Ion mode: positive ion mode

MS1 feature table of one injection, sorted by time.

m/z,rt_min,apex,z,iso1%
145.959,16.00,2.7e1,-,-
726.692,16.00,9.1e0,-,-
556.469,16.00,7.1e0,-,-
406.326,16.01,3.2e1,-,-
250.179,16.01,1.6e1,-,-
518.467,16.01,1.0e1,-,-
284.921,16.02,2.2e1,-,-
453.785,16.02,1.6e1,-,-
684.638,16.02,1.2e1,-,-
582.601,16.02,3.9e1,-,-
112.519,16.02,3.4e1,-,-
140.992,16.02,3.3e1,-,-
549.528,16.02,1.7e1,-,-
525.519,16.02,1.6e1,-,-
407.339,16.02,1.1e1,-,-
622.626,16.03,3.8e1,-,-
284.912,16.03,2.4e1,-,-
927.239,16.03,2.3e1,-,-
672.641,16.03,2.1e1,-,-
633.615,16.03,1.8e1,-,-
561.512,16.03,1.6e1,-,-
137.965,16.03,9.1e0,-,-
703.664,16.03,7.1e0,-,-
565.547,16.04,2.7e1,-,-
650.664,16.04,2.7e1,-,-
103.957,16.04,2.6e1,-,-
527.538,16.04,9.1e0,-,-
114.015,16.04,8.1e0,-,-
694.659,16.04,8.1e0,-,-
101.011,16.05,1.8e1,-,-
611.632,16.05,1.5e1,-,-
716.223,16.05,8.1e0,-,-
596.614,16.06,3.2e1,-,-
562.522,16.06,3.1e1,-,-
567.565,16.06,2.8e1,-,-
496.484,16.06,2.2e1,-,-
635.633,16.06,2.0e1,-,-
245.874,16.06,1.7e1,-,-
549.494,16.07,1.6e1,-,-
136.023,16.07,1.3e1,-,-
657.603,16.07,1.3e1,-,-
228.195,16.07,8.8e0,-,-
556.556,16.07,2.5e1,-,-
563.542,16.07,2.3e1,-,-
674.641,16.07,2.0e1,-,-
601.542,16.07,1.8e1,-,-
573.503,16.07,1.6e1,-,-
301.148,16.07,1.2e1,-,-
705.698,16.07,1.1e1,-,-
124.088,16.07,1.0e1,-,-
712.665,16.07,7.1e0,-,-
560.520,16.08,2.8e1,-,-
569.572,16.08,1.9e1,-,-
622.619,16.09,4.1e1,-,-
660.652,16.09,2.2e1,-,-
250.180,16.09,1.0e1,-,-
243.889,16.10,4.1e1,-,-
140.995,16.10,3.7e1,-,-
575.546,16.10,1.9e1,-,-
413.277,16.10,1.8e1,-,-
147.933,16.10,1.8e1,-,-
612.552,16.10,1.8e1,-,-
572.534,16.10,1.6e1,-,-
497.475,16.10,1.2e1,-,-
626.664,16.10,9.8e0,-,-
728.716,16.10,9.5e0,-,-
731.711,16.10,8.1e0,-,-
142.994,16.11,1.5e1,-,-
105.956,16.11,1.2e1,-,-
186.982,16.12,2.9e1,-,-
619.591,16.12,2.2e1,-,-
549.526,16.12,2.0e1,-,-
621.621,16.12,1.6e1,-,-
726.695,16.12,1.0e1,-,-
634.643,16.13,3.5e1,-,-
141.955,16.13,3.2e1,-,-
525.521,16.13,1.8e1,-,-
102.085,16.13,1.6e1,-,-
583.603,16.13,1.5e1,-,-
484.479,16.13,1.1e1,-,-
532.485,16.13,1.5e1,-,-
633.606,16.13,1.3e1,-,-
813.212,16.13,6.1e0,-,-
567.556,16.14,2.3e1,-,-
616.568,16.14,2.2e1,-,-
140.962,16.14,1.2e1,-,-
650.661,16.15,2.8e1,-,-
103.963,16.15,2.8e1,-,-
341.270,16.15,5.1e0,-,-
648.646,16.16,3.4e1,-,-
644.607,16.16,2.6e1,-,-
690.684,16.16,2.2e1,-,-
217.104,16.16,2.0e1,-,-
190.897,16.16,6.1e0,-,-
496.476,16.17,2.5e1,-,-
513.520,16.17,1.5e1,-,-
564.539,16.18,4.2e1,-,-
620.612,16.18,3.8e1,-,-
628.595,16.18,2.0e1,-,-
319.296,16.18,4.0e1,-,-
